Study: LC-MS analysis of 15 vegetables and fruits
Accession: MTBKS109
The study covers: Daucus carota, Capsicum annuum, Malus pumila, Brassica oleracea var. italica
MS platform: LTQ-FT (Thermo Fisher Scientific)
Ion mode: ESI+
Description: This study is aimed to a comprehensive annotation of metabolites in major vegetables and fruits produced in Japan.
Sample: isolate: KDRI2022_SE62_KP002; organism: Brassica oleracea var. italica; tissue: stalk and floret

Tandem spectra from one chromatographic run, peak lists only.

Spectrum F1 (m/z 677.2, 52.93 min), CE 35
339.0 <100> 321.1 <15> 658.3 <8> 470.2 <7> 452.2 <6>

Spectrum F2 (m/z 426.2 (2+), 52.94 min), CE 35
689.3 <100> 162.9 <60> 690.3 <42> 144.9 <4> 164.0 <4>

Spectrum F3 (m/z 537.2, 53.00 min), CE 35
191.1 <100> 438.8 <19> 457.1 <17> 519.1 <13> 528.2 <9> 173.1 <6>

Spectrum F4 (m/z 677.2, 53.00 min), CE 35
339.0 <100> 321.1 <12>

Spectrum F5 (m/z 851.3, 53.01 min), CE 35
689.3 <100> 671.3 <7>

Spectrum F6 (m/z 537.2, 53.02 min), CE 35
192.1 <100> 191.1 <56> 520.3 <54> 439.7 <34> 528.8 <30> 489.7 <20> 410.2 <16> 422.1 <15> 521.2 <13> 351.7 <13> 457.6 <13> 392.0 <13> 290.1 <13> 474.3 <12> 454.4 <10> 475.4 <10> 367.2 <9> 150.8 <9>

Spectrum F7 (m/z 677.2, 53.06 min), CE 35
339.0 <100> 321.1 <12>

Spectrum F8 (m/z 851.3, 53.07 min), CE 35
689.3 <100> 671.4 <7>

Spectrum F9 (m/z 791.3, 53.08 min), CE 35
585.2 <100> 747.1 <81> 773.4 <25> 611.3 <15> 629.1 <14> 299.2 <5> 772.7 <5>

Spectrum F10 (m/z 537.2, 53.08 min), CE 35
520.4 <100> 192.0 <95> 458.0 <81> 190.9 <67> 529.0 <44> 440.0 <43> 498.7 <24> 350.5 <22> 502.4 <22> 439.4 <20> 529.8 <19> 521.8 <19> 494.3 <17> 421.3 <16> 493.4 <13> 509.5 <13> 507.4 <13> 444.1 <11>

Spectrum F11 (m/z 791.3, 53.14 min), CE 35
585.3 <100> 747.1 <83> 773.2 <30> 611.2 <15> 629.3 <14> 584.7 <7> 772.5 <6>

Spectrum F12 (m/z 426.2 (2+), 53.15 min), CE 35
689.3 <100> 162.9 <49>

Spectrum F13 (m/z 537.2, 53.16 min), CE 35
192.1 <100> 191.0 <96> 520.3 <86> 457.9 <60> 529.3 <44> 439.9 <32> 476.8 <19> 518.1 <19> 506.0 <15> 308.3 <15> 448.4 <15> 350.8 <14> 174.0 <13> 451.7 <13> 523.3 <12> 339.2 <11> 186.1 <11> 471.3 <11>

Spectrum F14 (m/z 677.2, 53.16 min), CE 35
339.0 <100> 340.1 <80> 322.1 <13> 659.3 <11> 660.1 <7> 321.2 <6>

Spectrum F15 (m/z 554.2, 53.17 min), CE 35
537.0 <100> 535.4 <48> 536.3 <47> 184.0 <36> 545.3 <11> 544.3 <11> 373.0 <8> 457.1 <7> 530.7 <7> 185.1 <6> 364.9 <6> 481.3 <5> 523.6 <5> 500.2 <5> 455.7 <5> 526.1 <5> 227.2 <4>

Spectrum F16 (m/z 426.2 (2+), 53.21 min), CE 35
689.3 <100> 162.9 <47>

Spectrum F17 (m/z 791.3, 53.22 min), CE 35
585.2 <100> 747.1 <93> 773.2 <33> 629.1 <22> 611.3 <17>

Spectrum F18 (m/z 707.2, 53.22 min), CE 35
369.1 <100> 339.1 <65> 207.0 <26> 351.1 <11> 688.4 <11> 689.4 <7> 321.1 <5>

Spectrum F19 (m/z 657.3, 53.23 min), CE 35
511.3 <100> 495.3 <65> 493.4 <63> 275.2 <62> 291.2 <45> 204.1 <27> 220.1 <23> 640.4 <21> 639.4 <20> 437.3 <14> 203.1 <11> 219.1 <10> 454.1 <8> 477.4 <6> 421.3 <6>

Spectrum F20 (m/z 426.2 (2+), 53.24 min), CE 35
689.4 <100> 162.9 <60> 690.3 <30> 144.9 <5>

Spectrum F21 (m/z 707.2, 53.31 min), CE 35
369.1 <100> 339.1 <69> 207.0 <35> 368.5 <12> 350.9 <11> 688.3 <11> 321.1 <6> 291.1 <4>

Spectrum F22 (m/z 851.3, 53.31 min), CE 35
689.4 <100> 690.3 <37> 671.4 <7>

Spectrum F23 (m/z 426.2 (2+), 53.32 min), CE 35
689.3 <100> 162.9 <48> 144.9 <4>

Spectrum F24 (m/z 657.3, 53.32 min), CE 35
511.3 <100> 493.3 <67> 275.2 <63> 495.3 <59> 291.2 <44> 204.1 <32> 640.4 <28> 220.2 <16> 437.2 <16> 639.5 <14> 219.1 <13> 203.2 <9> 421.2 <7> 454.3 <6> 494.4 <5> 638.7 <5> 477.2 <4>

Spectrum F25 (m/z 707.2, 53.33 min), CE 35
369.1 <100> 370.2 <61> 339.1 <60> 207.1 <41> 689.2 <40> 340.1 <29> 351.0 <21> 690.3 <20> 208.0 <16> 321.1 <11> 546.2 <9> 510.1 <9> 322.4 <5> 627.5 <4> 609.8 <4>

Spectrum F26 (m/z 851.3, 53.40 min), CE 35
689.3 <100> 671.3 <8>

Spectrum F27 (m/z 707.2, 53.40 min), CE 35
369.1 <100> 339.0 <73> 207.0 <34> 688.3 <16> 351.0 <14> 321.0 <6> 689.3 <6> 670.6 <5> 652.3 <5> 555.3 <5>

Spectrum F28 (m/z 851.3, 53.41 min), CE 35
689.3 <100> 690.3 <48> 671.4 <7>

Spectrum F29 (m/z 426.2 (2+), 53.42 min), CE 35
689.3 <100> 162.9 <58> 690.4 <38> 144.9 <5> 345.2 <4> 164.1 <4>

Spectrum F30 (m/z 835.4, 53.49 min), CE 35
673.3 <100> 689.3 <17> 671.4 <9> 655.4 <8>

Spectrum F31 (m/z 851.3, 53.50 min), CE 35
689.3 <100> 671.3 <8>

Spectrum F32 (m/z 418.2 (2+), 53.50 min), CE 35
673.3 <100> 162.9 <38> 689.3 <33> 146.9 <14> 145.0 <5>

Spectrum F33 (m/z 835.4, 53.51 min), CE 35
673.3 <100> 674.3 <35> 689.3 <15> 671.4 <8> 655.4 <7> 690.4 <6>

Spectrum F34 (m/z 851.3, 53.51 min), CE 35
689.3 <100> 690.3 <50> 671.3 <8>

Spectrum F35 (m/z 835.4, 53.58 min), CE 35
673.3 <100> 689.4 <14> 671.3 <9> 655.4 <7>

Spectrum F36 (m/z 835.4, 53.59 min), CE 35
673.4 <100> 674.3 <38> 689.3 <15> 672.8 <12> 671.3 <9> 655.4 <9> 690.4 <7>

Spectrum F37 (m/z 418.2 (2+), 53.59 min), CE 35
673.3 <100> 163.0 <34> 689.3 <32> 147.0 <13> 145.0 <5>

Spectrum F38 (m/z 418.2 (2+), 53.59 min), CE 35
673.3 <100> 162.9 <51> 689.3 <36> 674.4 <35> 146.9 <18> 690.4 <14> 144.9 <7> 337.3 <5>

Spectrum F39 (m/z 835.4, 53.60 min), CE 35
674.4 <100> 675.4 <57> 673.5 <38> 690.4 <19> 672.5 <11> 691.4 <9> 656.4 <8> 689.5 <6> 657.4 <5>

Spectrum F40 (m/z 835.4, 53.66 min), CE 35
673.3 <100> 689.3 <17> 671.4 <9> 655.4 <6>

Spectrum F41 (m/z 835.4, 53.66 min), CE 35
673.3 <100> 674.4 <35> 689.3 <15> 671.4 <9> 655.4 <7> 690.3 <6>

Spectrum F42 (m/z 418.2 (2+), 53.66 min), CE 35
673.3 <100> 689.3 <35> 163.0 <34> 146.9 <13> 144.9 <6>

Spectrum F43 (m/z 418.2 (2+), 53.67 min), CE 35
673.3 <100> 162.9 <52> 689.3 <38> 674.4 <31> 147.0 <18> 690.4 <12> 144.9 <8> 337.2 <4>

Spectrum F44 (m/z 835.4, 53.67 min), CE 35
674.4 <100> 675.4 <40> 673.5 <33> 690.3 <17> 672.4 <9> 656.4 <8> 691.4 <6> 689.3 <4>

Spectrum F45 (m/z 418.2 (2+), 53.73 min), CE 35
673.3 <100> 162.9 <49> 689.3 <34> 674.3 <31> 146.9 <19> 690.4 <11> 145.0 <6> 337.3 <5>

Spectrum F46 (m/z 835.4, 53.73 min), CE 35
674.4 <100> 675.4 <59> 673.5 <36> 690.3 <14> 691.4 <11> 672.5 <10> 656.4 <8> 689.4 <5> 657.4 <5>

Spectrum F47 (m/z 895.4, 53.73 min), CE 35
733.3 <100> 689.3 <30> 671.4 <15> 715.4 <8>

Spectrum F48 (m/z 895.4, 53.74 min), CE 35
733.3 <100> 734.3 <47> 689.3 <27> 671.4 <15> 690.4 <14> 715.4 <7> 672.5 <6>

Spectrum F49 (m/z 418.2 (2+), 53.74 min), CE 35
674.4 <100> 162.9 <51> 690.3 <40> 673.4 <27> 675.4 <21> 147.0 <17> 163.9 <10> 689.3 <9> 691.4 <9> 144.9 <5> 337.5 <5> 148.0 <4>

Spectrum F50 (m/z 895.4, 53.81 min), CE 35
733.3 <100> 689.4 <26> 671.3 <13> 715.4 <6>

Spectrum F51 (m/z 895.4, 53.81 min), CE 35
733.3 <100> 734.4 <52> 689.3 <27> 671.3 <14> 690.4 <14> 715.4 <7> 672.4 <6>

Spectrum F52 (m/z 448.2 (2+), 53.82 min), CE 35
689.4 <100> 733.3 <71> 207.0 <51> 163.0 <36> 174.9 <7> 368.1 <7> 367.0 <4>

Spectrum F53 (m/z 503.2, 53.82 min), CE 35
485.2 <100> 484.3 <21> 400.8 <13> 467.2 <12> 471.1 <11> 448.2 <10> 474.4 <10> 357.1 <9> 331.2 <9> 328.9 <8> 189.1 <8> 486.0 <8> 429.4 <7> 274.2 <7> 458.8 <7> 457.5 <6> 340.8 <6> 421.2 <5>

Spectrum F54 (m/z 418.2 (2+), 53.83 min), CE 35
674.4 <100> 162.9 <59> 690.3 <41> 673.5 <38> 675.4 <18> 146.9 <17> 689.3 <12> 164.0 <10> 691.4 <8> 145.0 <6> 337.7 <4> 148.0 <4>

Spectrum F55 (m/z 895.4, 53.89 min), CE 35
733.3 <100> 689.3 <25> 671.3 <12> 715.4 <6>

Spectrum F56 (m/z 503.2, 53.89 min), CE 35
485.1 <100> 486.2 <20> 430.5 <20> 494.4 <13> 405.2 <13> 475.6 <11> 468.1 <7> 404.6 <6> 472.1 <6> 341.1 <6> 488.3 <6> 361.8 <5> 457.4 <5> 372.4 <5> 451.0 <5> 319.8 <5> 384.5 <5> 340.4 <4>

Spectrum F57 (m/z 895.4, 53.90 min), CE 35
733.3 <100> 734.4 <63> 689.3 <26> 690.4 <17> 671.4 <15> 715.4 <8> 672.4 <8> 716.4 <6>

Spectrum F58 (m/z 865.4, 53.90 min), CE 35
703.3 <100> 689.3 <20> 671.4 <14> 685.3 <7>

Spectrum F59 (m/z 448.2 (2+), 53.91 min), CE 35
689.4 <100> 733.4 <72> 368.0 <50> 207.0 <34> 162.9 <27> 430.2 <13> 439.3 <10> 690.4 <8> 332.4 <6> 734.5 <5> 399.2 <5> 175.3 <5> 358.7 <4> 375.2 <4> 389.4 <4>

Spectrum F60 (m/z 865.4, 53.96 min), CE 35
703.3 <100> 689.4 <20> 671.4 <15> 685.4 <8>
